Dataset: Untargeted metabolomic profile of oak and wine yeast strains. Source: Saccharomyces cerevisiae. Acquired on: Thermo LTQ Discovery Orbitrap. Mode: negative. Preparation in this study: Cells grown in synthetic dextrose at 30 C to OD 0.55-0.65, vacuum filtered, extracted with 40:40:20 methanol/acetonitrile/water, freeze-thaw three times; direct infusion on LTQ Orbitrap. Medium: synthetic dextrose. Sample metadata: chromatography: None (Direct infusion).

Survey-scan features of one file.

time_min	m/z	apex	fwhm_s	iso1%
0.06	655.234	4.2e5	3	116
0.06	655.206	3.3e5	2	-
0.06	655.138	2.6e5	5	-
0.06	655.026	1.9e5	4	-
0.06	72.788	6.1e4	3	-
0.06	72.773	4.4e4	3	-
0.06	72.775	3.9e4	3	-
0.06	72.786	3.7e4	3	-
0.07	655.412	3.6e5	6	-
0.07	679.672	5.9e4	12	-
0.08	96.960	5.3e6	1	-
0.08	338.989	1.3e5	3	-
0.08	306.076	1.3e5	12	-
0.08	163.828	9.4e4	6	-
0.08	163.860	9.2e4	4	-
0.08	163.815	9.1e4	3	-
0.08	72.805	6.5e4	6	-
0.08	195.507	5.6e4	3	-
0.08	72.808	4.4e4	5	-
0.08	216.919	4.3e4	5	-
0.09	655.285	3.8e5	2	-
0.09	259.022	9.7e4	12	-
0.09	314.864	8.0e4	4	-
0.09	163.798	6.3e4	6	-
0.09	163.772	6.0e4	4	-
0.09	72.791	4.9e4	3	-
0.09	72.789	4.9e4	4	-
0.09	72.828	4.8e4	4	-
0.09	72.794	4.6e4	6	-
0.09	357.022	2.7e4	4	-
0.10	96.960	1.1e7	2	-
0.10	163.886	7.3e4	7	-
0.10	655.499	3.7e5	4	-
0.11	655.750	3.5e5	4	-
0.11	655.620	3.0e5	5	-
0.11	655.894	2.5e5	4	-
0.11	655.670	2.4e5	3	-
0.11	325.184	1.7e5	9	23
0.11	163.921	6.9e4	3	-
0.12	421.226	1.4e6	10	21
0.12	216.909	3.5e5	9	-
0.12	655.902	3.0e5	3	-
0.12	655.784	2.8e5	2	-
0.12	91.040	1.5e5	10	-
0.12	656.022	1.4e5	3	-
0.12	171.139	1.3e5	7	-
0.12	265.148	8.9e4	9	-
0.12	163.974	7.6e4	2	-
0.12	97.960	6.8e4	8	-
0.12	488.755	5.7e4	5	-
0.12	332.847	4.6e4	5	-
0.12	196.932	3.4e4	8	-
0.13	297.153	9.9e4	9	-
0.13	199.170	7.0e4	12	-
0.13	72.821	6.7e4	17	-
0.13	72.800	4.0e4	6	-
0.13	127.052	3.1e4	6	-
0.13	195.927	2.8e4	6	-
0.14	96.960	9.9e6	4	-
0.14	655.296	4.3e5	3	-
0.14	655.347	3.7e5	4	-
0.14	655.474	2.8e5	4	-
0.14	163.848	7.1e4	14	-
0.14	163.844	6.8e4	6	-
0.14	314.877	2.9e4	3	-
0.14	194.928	2.2e6	7	-
0.14	79.958	1.1e6	7	-
0.14	227.202	1.0e6	8	15
0.14	98.956	4.3e5	9	-
0.14	330.851	2.4e5	6	-
0.14	196.923	1.8e5	7	-
0.14	352.833	1.3e5	7	-
0.14	131.083	1.1e5	6	-
0.14	102.056	1.1e5	5	-
0.14	143.035	1.0e5	15	-
0.14	72.812	8.6e4	3	-
0.14	163.819	7.4e4	2	-
0.14	72.818	7.1e4	5	-
0.14	339.200	6.4e4	8	-
0.14	98.965	6.4e4	9	-
0.14	163.900	5.4e4	6	-
0.14	654.849	5.3e4	4	-
0.14	299.259	4.7e4	6	-
0.14	88.041	4.0e4	11	-
0.15	232.883	2.2e6	9	-
0.15	368.807	3.8e5	8	-
0.15	326.608	2.0e5	8	-
0.15	234.878	1.2e5	8	-
0.15	466.773	9.3e4	3	-
0.15	253.217	8.1e4	8	-
0.15	281.248	8.1e4	7	-
0.15	312.172	4.6e4	9	-
0.15	116.072	3.0e4	10	-
0.16	655.206	2.3e5	4	-
0.16	326.594	9.2e4	4	-
0.16	87.009	7.5e4	13	-
0.16	72.813	5.6e4	7	-
0.16	72.814	4.4e4	8	-
0.16	72.782	3.3e4	2	-
0.17	655.119	2.0e5	3	-
0.17	163.862	9.2e4	3	-
0.17	163.876	8.4e4	12	-
0.17	654.945	7.2e4	4	-
0.17	163.852	6.6e4	2	-
0.17	215.033	5.1e4	9	-
0.17	654.794	4.7e4	7	-
0.17	81.652	2.7e4	4	-
0.17	72.796	2.6e4	3	-
0.18	655.427	2.6e5	3	-
0.18	163.932	8.6e4	2	-
0.18	163.926	5.3e4	4	-
0.18	655.075	3.5e4	4	-
0.18	157.124	2.6e4	5	-
0.18	326.598	1.2e5	2	-
0.18	234.883	8.3e4	9	-
0.18	163.916	8.2e4	8	-
0.18	164.008	5.2e4	6	-
0.18	131.035	4.8e4	17	-
0.18	72.882	4.0e4	8	-
0.19	194.937	5.4e5	7	-
0.19	656.058	3.1e5	3	-
0.19	311.169	2.4e5	10	-
0.19	450.902	1.7e5	6	-
0.19	495.042	1.6e5	11	-
0.19	134.916	1.5e5	14	-
0.19	163.975	1.2e5	2	-
0.19	206.937	9.7e4	7	-
0.19	72.876	8.8e4	4	-
0.19	72.880	7.9e4	2	-
0.19	504.729	7.8e4	7	-
0.19	163.967	7.6e4	5	-
0.19	271.228	7.6e4	9	-
0.19	72.869	6.8e4	4	-
0.19	164.002	6.7e4	3	-
0.19	163.981	6.6e4	4	-
0.19	72.884	5.8e4	3	-
0.19	195.499	5.6e4	6	-
0.19	72.884	5.0e4	4	-
0.19	72.878	4.5e4	5	-
0.19	233.883	3.5e4	5	-
0.19	72.886	2.7e4	3	-
0.20	277.023	5.5e5	5	-
0.20	89.025	4.2e5	14	-
0.20	113.025	3.3e5	17	-
0.20	656.127	1.9e5	3	-
0.20	314.979	1.9e5	12	-
0.20	655.970	1.9e5	4	-
0.20	119.035	1.2e5	12	-
0.20	224.948	1.2e5	11	-
0.20	164.018	1.0e5	2	-
0.20	370.804	6.8e4	9	-
0.20	272.056	6.6e4	4	-
0.20	280.985	6.1e4	8	-
0.20	72.902	5.9e4	3	-
0.20	72.890	4.5e4	3	-
0.20	72.888	3.6e4	3	-
0.20	111.009	3.5e4	7	-
0.21	655.701	5.0e5	5	-
0.21	406.763	6.5e4	7	-
0.21	72.866	6.3e4	4	-
0.21	72.874	5.7e4	5	-
0.21	163.986	5.5e4	3	-
0.22	655.737	4.4e5	4	128
0.22	179.056	4.0e5	16	-
0.22	277.033	3.7e5	7	-
0.22	655.840	3.3e5	6	-
0.22	655.802	3.1e5	5	-
0.22	78.959	1.2e5	14	-
0.22	270.839	1.1e5	5	-
0.22	254.958	9.2e4	9	-
0.22	72.871	5.7e4	3	-
0.22	216.919	5.3e4	5	-
0.22	72.894	4.6e4	5	-
0.22	310.012	4.2e4	5	-
0.22	308.795	3.7e4	5	-
0.22	96.970	4.9e5	6	-
0.22	655.997	3.2e5	4	-
0.22	146.046	3.1e5	13	-
0.22	232.893	2.3e5	9	-
0.22	71.014	2.1e5	15	-
0.22	59.014	1.5e5	16	-
0.22	174.089	1.3e5	8	-
0.22	164.023	8.6e4	2	-
0.22	72.897	4.9e4	3	-
0.22	232.902	3.6e4	9	-
0.22	254.865	3.4e4	6	-
0.23	163.929	1.2e5	3	-
0.23	156.991	8.1e4	10	-
0.23	194.947	6.9e4	14	-
0.23	164.009	3.6e4	3	-
0.24	655.602	4.5e5	6	45
0.24	145.062	3.4e5	15	-
0.24	163.899	1.2e5	5	-
0.24	132.031	8.4e4	5	-
0.24	217.012	6.7e4	14	-
0.24	72.845	5.7e4	10	-
0.24	352.935	5.5e4	9	-
0.24	163.788	4.3e4	4	-
0.24	244.893	4.2e4	8	-
0.25	655.225	3.2e5	4	-
0.25	655.103	2.6e5	4	-
0.25	654.960	2.1e5	3	126
0.25	654.829	1.6e5	2	89
0.25	168.991	8.7e4	10	-
0.25	163.802	8.1e4	4	-
0.25	163.779	5.9e4	2	-
0.25	72.805	4.6e4	4	-
0.25	163.815	4.5e4	9	-
0.25	532.997	4.5e4	5	-
0.25	72.789	3.8e4	4	-
0.25	205.035	3.6e4	26	-
0.26	163.895	8.8e4	6	-
0.26	72.858	6.7e4	15	-
0.26	293.179	3.8e4	9	-
0.26	655.414	2.8e5	4	-
0.26	325.125	9.8e4	6	-
0.26	163.867	6.3e4	2	-
0.26	125.025	3.6e4	3	-
0.26	319.924	2.6e4	3	-
0.27	655.724	3.6e5	4	-
0.27	359.119	2.1e5	8	-
0.27	326.630	2.0e5	5	-
0.27	163.906	9.4e4	9	-
0.27	184.002	6.1e4	9	-
0.27	326.649	5.5e4	6	-
0.27	699.748	3.5e4	2	-
0.27	232.929	2.2e4	2	-
0.28	367.105	1.7e5	11	-
0.28	163.861	8.1e4	6	-
0.28	485.937	5.7e4	5	-
0.28	83.014	3.5e4	13	-
0.29	72.822	7.4e4	14	-
0.29	163.850	6.1e4	3	-
0.29	163.923	6.1e4	6	-
0.29	72.807	3.8e4	7	-
0.30	655.917	2.8e5	3	-
0.30	656.086	2.6e5	4	-
0.30	72.860	6.4e4	26	-
0.30	163.985	5.9e4	4	-
0.30	163.995	5.9e4	4	-
0.30	163.990	5.7e4	4	-
0.30	72.867	5.5e4	10	-
0.30	164.036	4.2e4	4	-
0.30	366.109	3.8e4	11	-
0.30	655.633	5.1e5	4	-
0.30	655.399	2.8e5	5	-
0.30	655.313	2.0e5	4	-
0.30	163.912	1.2e5	9	-
0.30	163.871	9.2e4	7	-
0.30	163.885	8.0e4	7	-
0.30	72.837	7.7e4	4	-
0.30	195.503	6.5e4	25	-
0.31	655.372	2.2e5	8	112
0.31	59.050	1.5e5	5	-
0.31	72.859	6.4e4	12	-
0.31	785.144	4.6e4	3	-
0.32	163.940	8.4e4	6	-
0.32	158.970	8.2e4	9	-
0.32	163.965	6.7e4	3	-
0.32	190.882	4.3e4	7	-
0.32	164.028	3.0e4	6	-
0.33	655.818	3.8e5	5	-
0.33	326.606	2.1e5	3	-
0.33	656.119	1.7e5	3	-
0.33	57.035	1.4e5	10	-
0.33	163.962	9.1e4	4	-
0.33	160.949	5.7e4	11	-
0.33	272.828	5.4e4	8	-
0.33	72.879	4.1e4	2	-
0.33	159.030	3.9e4	19	-
0.33	157.124	3.2e4	7	-
0.33	368.109	3.1e4	4	-
0.34	655.780	4.8e5	5	-
0.34	655.900	2.2e5	3	-
0.34	326.622	2.0e5	5	-
0.34	656.103	1.2e5	3	-
0.34	163.955	8.5e4	4	-
0.34	72.877	6.4e4	4	-
0.34	162.049	6.1e4	15	-
0.34	72.884	5.8e4	5	-
0.34	232.929	3.9e4	4	-
0.35	655.254	5.0e5	3	-
0.35	655.211	2.8e5	4	-
0.35	654.976	1.3e5	3	-
0.35	163.847	8.1e4	6	-
0.35	163.810	7.9e4	7	-
0.35	72.793	6.5e4	2	-
0.35	72.808	6.0e4	2	-
0.35	163.853	8.3e4	5	-
0.35	72.809	7.9e4	5	-
0.35	163.820	7.2e4	11	-
0.35	163.805	7.1e4	5	-
0.35	654.896	6.2e4	5	-
0.35	336.817	5.9e4	8	-
0.36	326.612	2.1e5	5	-
0.36	655.138	1.9e5	3	-
0.36	72.835	7.0e4	3	-
0.36	72.825	6.9e4	4	-
0.36	163.952	6.4e4	5	-
0.36	87.238	3.0e4	22	-
0.37	163.834	8.5e4	8	-
0.37	72.812	6.9e4	7	-
0.37	99.009	5.1e4	22	-
0.37	196.963	5.1e4	11	-
0.38	655.991	3.0e5	2	-
0.38	72.839	6.6e4	7	-
0.38	81.653	2.4e4	5	-
0.39	655.531	3.8e5	7	-
0.39	655.430	3.2e5	4	-
0.39	236.861	3.0e5	9	-
0.39	326.638	1.9e5	4	-
0.39	159.007	1.3e5	11	-
0.39	198.905	1.2e5	11	-
0.39	163.887	1.2e5	5	-
0.39	115.017	1.2e5	14	-
0.39	220.887	1.2e5	9	-
0.39	163.828	7.6e4	7	-
0.39	72.799	4.7e4	16	-
0.39	699.751	4.0e4	6	-
0.39	272.838	3.7e4	9	-
0.40	157.064	1.5e5	13	-
0.40	163.873	9.5e4	7	-
0.40	116.960	7.5e4	6	-
0.40	238.859	6.3e4	5	-
0.40	182.932	5.4e4	3	-
0.40	154.916	4.8e4	10	-
0.40	141.090	4.2e4	9	-
0.40	125.025	4.2e4	11	-
0.40	180.989	3.4e4	8	-
0.40	138.942	3.2e4	4	-
0.41	655.486	4.1e5	4	-
0.41	163.919	7.9e4	9	-
0.41	163.857	7.4e4	7	-
0.41	163.860	6.9e4	6	-
0.41	293.180	4.1e4	8	-
0.41	73.030	3.0e4	7	-
0.42	163.841	1.1e5	4	-
0.42	72.836	8.1e4	6	-
0.42	72.817	7.7e4	8	-
0.42	654.853	6.4e4	6	185
0.42	159.088	2.7e4	4	-
0.43	163.869	1.0e5	6	-
0.43	72.848	8.0e4	6	-
0.43	72.827	7.2e4	10	-
0.43	99.043	2.9e4	3	-
0.43	163.909	1.4e5	3	-
0.43	72.849	6.7e4	4	-
0.43	72.833	3.7e4	6	-
0.44	163.916	9.7e4	5	-
0.44	163.962	7.2e4	8	-
0.44	679.706	5.3e4	3	-
0.44	163.956	5.2e4	3	-
0.45	655.305	2.7e5	2	-
0.45	656.111	9.0e4	3	-
0.46	655.559	3.6e5	3	-
0.46	655.355	3.5e5	4	-
0.46	655.416	3.4e5	4	-
0.46	655.878	1.4e5	6	-
0.46	163.814	7.0e4	3	-
0.46	72.819	5.8e4	6	-
0.46	72.812	5.6e4	2	-
0.46	654.993	5.1e4	5	-
0.46	72.811	4.4e4	10	-
0.46	72.799	4.1e4	10	-
0.47	655.468	3.7e5	2	-
0.47	655.325	1.7e5	3	-
0.47	326.583	1.6e5	3	-
0.47	655.961	1.1e5	4	-
0.47	163.862	8.8e4	4	-
0.47	145.062	3.7e4	2	-
0.47	72.870	5.1e4	11	-
0.48	72.863	3.5e4	3	-
0.49	655.615	4.0e5	3	-
0.49	655.366	3.1e5	5	-
0.49	655.425	2.9e5	5	-
0.49	72.851	8.8e4	2	-
0.49	163.844	8.4e4	7	-
0.49	163.850	6.7e4	6	-
0.49	163.837	5.3e4	6	-
0.50	655.865	4.0e5	3	-
0.50	655.806	2.9e5	6	-
0.50	163.950	9.3e4	2	-
0.50	163.941	8.6e4	3	-
0.51	656.049	3.7e5	2	-
0.51	656.255	1.9e5	4	-
0.51	656.352	1.5e5	3	-
0.51	163.994	1.0e5	3	-
0.51	164.013	9.8e4	4	-
0.51	72.890	5.8e4	5	-
0.51	164.035	5.7e4	3	-
0.51	72.899	5.7e4	2	-
0.51	72.900	4.8e4	2	-
0.51	72.882	4.1e4	2	-
0.51	699.743	3.9e4	2	-
0.51	72.895	3.4e4	5	-
0.51	196.239	2.5e4	7	-
0.51	655.747	3.5e5	8	125
0.51	656.173	7.9e4	3	-
0.51	179.056	5.8e4	2	-
0.51	72.884	5.3e4	7	-
